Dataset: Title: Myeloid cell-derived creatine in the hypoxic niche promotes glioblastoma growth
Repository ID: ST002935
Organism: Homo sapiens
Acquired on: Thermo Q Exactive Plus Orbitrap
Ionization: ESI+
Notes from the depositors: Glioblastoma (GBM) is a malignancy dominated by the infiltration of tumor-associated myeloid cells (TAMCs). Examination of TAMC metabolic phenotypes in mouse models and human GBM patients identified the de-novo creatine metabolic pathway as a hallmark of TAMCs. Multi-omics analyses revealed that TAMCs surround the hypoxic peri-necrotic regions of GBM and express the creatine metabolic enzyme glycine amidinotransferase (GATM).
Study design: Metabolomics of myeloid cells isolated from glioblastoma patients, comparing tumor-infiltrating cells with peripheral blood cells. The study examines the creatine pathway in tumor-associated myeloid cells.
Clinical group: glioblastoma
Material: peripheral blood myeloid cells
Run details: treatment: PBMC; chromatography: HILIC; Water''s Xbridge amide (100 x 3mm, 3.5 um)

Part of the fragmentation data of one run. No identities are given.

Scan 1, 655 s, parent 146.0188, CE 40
Large (> 10 %): 104.992 | Small (≤ 10 %): 57.927 59.949 63.167

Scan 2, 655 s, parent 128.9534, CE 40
Large (> 10 %): 62.982 128.953 | Small (≤ 10 %): 65.915 76.040

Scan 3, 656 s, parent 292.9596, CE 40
Large (> 10 %): 128.953

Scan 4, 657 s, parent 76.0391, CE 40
Large (> 10 %): 52.337 58.065

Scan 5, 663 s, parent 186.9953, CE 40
Large (> 10 %): 104.992 | Small (≤ 10 %): 158.070

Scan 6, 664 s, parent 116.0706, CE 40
Large (> 10 %): 70.065 116.071

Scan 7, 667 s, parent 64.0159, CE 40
Large (> 10 %): 53.037 57.405 58.334

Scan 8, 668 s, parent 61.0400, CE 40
Large (> 10 %): 61.029 61.040 61.048

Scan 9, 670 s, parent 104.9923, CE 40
Large (> 10 %): 58.702 85.628 87.022 87.425 89.942

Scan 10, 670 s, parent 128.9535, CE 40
Large (> 10 %): 62.982 128.953 | Small (≤ 10 %): 51.767 106.292 112.112 118.286

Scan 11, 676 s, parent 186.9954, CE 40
Large (> 10 %): 104.992 | Small (≤ 10 %): 128.953 149.106 162.908

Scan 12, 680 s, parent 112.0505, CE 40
Large (> 10 %): 95.060 112.051

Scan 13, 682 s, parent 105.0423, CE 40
Large (> 10 %): 50.009 53.950 70.086 96.670

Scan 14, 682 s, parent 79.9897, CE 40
Large (> 10 %): 54.668 59.554 72.699

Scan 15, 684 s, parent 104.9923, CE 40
Large (> 10 %): 64.016 65.661 87.043

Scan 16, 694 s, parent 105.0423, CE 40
Large (> 10 %): 50.426 58.668 64.016 70.179 72.643 86.777

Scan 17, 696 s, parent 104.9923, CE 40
Large (> 10 %): 56.518 64.016 70.662 78.617 83.263 91.003

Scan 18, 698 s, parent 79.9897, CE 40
Large (> 10 %): 53.710 62.922

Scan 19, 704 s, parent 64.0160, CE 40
Large (> 10 %): 51.529 57.027 57.362

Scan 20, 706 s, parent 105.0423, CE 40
Large (> 10 %): 52.616 55.700 64.016 81.215

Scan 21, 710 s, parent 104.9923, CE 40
Large (> 10 %): 54.532 64.016 85.322

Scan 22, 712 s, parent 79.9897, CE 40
Large (> 10 %): 62.942

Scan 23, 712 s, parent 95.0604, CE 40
Large (> 10 %): 54.034 95.060 | Small (≤ 10 %): 62.983

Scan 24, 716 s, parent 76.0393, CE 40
Large (> 10 %): 58.065 72.509

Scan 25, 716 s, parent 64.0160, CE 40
Large (> 10 %): 60.327

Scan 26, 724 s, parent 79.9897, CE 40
Large (> 10 %): 52.379 53.863 55.157 62.984 68.759 70.134

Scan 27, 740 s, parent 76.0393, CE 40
Large (> 10 %): 50.192 58.065

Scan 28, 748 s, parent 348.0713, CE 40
Large (> 10 %): 62.416 65.297 86.766 100.351 127.220 131.188 136.062 136.632 225.055 243.065 247.609

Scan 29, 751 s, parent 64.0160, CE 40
Large (> 10 %): 51.209 54.252 57.732 61.209 62.112

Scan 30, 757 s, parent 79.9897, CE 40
Large (> 10 %): 75.108 77.207

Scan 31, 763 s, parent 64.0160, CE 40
Large (> 10 %): 50.163 50.586 50.639 50.687 52.088 52.447 52.858 53.880 53.900 54.594 54.809 59.310 59.726 59.788 59.953 60.014 60.801 61.456 61.846 62.017

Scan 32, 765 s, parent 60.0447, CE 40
Large (> 10 %): 58.129

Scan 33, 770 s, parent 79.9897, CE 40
Large (> 10 %): 51.854 62.596 65.717

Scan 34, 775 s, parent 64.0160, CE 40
Large (> 10 %): 60.637

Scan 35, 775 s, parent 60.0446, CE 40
Large (> 10 %): 60.045 60.058 60.064

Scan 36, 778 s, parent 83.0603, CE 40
Large (> 10 %): 54.524 56.050 76.517

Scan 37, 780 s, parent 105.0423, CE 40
Large (> 10 %): 51.234 61.400 64.016

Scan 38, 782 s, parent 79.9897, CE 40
Large (> 10 %): 57.036 66.663 75.561

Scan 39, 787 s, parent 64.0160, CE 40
Large (> 10 %): 57.800 59.357

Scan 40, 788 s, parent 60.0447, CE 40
Large (> 10 %): 60.045 60.058 60.064

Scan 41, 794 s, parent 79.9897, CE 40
Large (> 10 %): 50.739 57.007 74.840

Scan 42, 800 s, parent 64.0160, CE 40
Large (> 10 %): 50.185 51.527 51.967 53.440 54.814 56.318 56.416 56.714 57.371 58.763 59.284 59.814 61.766 61.883 62.335

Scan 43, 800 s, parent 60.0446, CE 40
Large (> 10 %): 60.045 60.058 60.064

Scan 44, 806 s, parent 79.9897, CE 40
Large (> 10 %): 63.214 64.275 70.578 74.535 77.461

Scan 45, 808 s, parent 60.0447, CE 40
Large (> 10 %): 50.026 50.159 53.775

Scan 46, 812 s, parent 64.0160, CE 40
Large (> 10 %): 50.521 58.306

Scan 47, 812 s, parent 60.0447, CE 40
Large (> 10 %): 60.045 60.058 60.064

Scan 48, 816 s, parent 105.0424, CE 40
Large (> 10 %): 64.016 88.437 89.034

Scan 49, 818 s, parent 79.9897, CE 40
Large (> 10 %): 55.049 61.541 61.705 69.105 70.770

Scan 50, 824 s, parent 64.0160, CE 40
Large (> 10 %): 57.270 57.615

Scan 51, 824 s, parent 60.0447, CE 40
Large (> 10 %): 60.045 | Small (≤ 10 %): 50.916
